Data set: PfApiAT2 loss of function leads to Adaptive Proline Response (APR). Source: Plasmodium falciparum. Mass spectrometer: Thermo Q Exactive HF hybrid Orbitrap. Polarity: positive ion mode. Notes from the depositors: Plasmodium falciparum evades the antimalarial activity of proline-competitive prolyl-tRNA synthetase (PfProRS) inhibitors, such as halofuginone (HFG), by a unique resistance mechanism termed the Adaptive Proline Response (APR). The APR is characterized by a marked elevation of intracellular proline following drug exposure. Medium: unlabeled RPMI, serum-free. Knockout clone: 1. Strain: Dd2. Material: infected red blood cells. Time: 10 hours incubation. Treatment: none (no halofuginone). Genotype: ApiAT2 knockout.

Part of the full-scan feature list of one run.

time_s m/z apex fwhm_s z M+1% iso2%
937 144.982 1.0e6 3 - - -
937 186.213 7.0e5 10 - - -
937 72.081 5.0e5 8 - - -
938 118.086 1.3e6 3 - - -
938 104.107 3.0e5 3 - - -
940 118.086 1.1e6 2 - - -
940 124.087 3.0e5 2 - - -
940 186.213 6.1e5 5 - - -
940 187.218 3.3e5 6 - - -
941 186.213 6.9e5 4 - - -
941 124.087 3.1e5 1 - - -
943 104.107 2.7e5 2 - - -
944 118.086 1.3e6 6 - - -
944 125.986 1.3e6 16 1 4 -
944 144.982 1.2e6 7 - - -
944 131.162 8.9e5 26 - - -
944 186.213 8.0e5 9 - - -
944 124.087 3.6e5 5 1 10 -
944 151.096 2.3e5 94 - - -
945 72.081 4.7e5 3 - - -
946 187.218 3.5e5 2 - - -
946 144.982 9.9e5 5 - - -
946 187.218 2.7e5 1 - - -
947 231.116 8.0e5 454 - - -
947 215.089 2.9e5 3 - - -
947 124.087 3.4e5 1 - - -
947 187.218 3.0e5 2 - - -
948 118.086 1.2e6 4 - - -
949 84.960 4.5e5 3 - - -
950 217.088 3.3e5 402 - - -
950 124.087 3.1e5 3 - - -
951 186.213 6.3e5 5 - - -
951 104.107 2.9e5 4 - - -
951 141.958 1.6e6 4 - - -
951 129.139 1.6e6 2 - - -
951 182.985 1.6e6 115 - - -
951 84.960 4.6e5 10 - - -
952 144.982 1.2e6 2 - - -
953 144.982 1.1e6 3 - - -
953 186.213 6.3e5 5 - - -
954 118.086 1.3e6 3 - - -
954 72.081 5.4e5 10 - - -
955 206.152 1.5e6 13 - - -
955 159.969 6.8e5 17 - - -
955 131.163 6.7e5 2 - - -
955 186.235 2.0e5 6 - - -
955 160.023 3.7e5 25 - - -
956 129.139 1.5e6 8 - - -
956 118.065 7.1e5 26 - - -
956 118.086 1.2e6 1 - - -
958 118.086 1.3e6 3 - - -
958 118.065 6.6e5 4 - - -
958 186.213 6.3e5 7 - - -
959 141.958 1.6e6 3 - - -
959 144.982 1.0e6 4 - - -
959 125.986 8.8e5 1 - - -
959 159.969 6.6e5 3 - - -
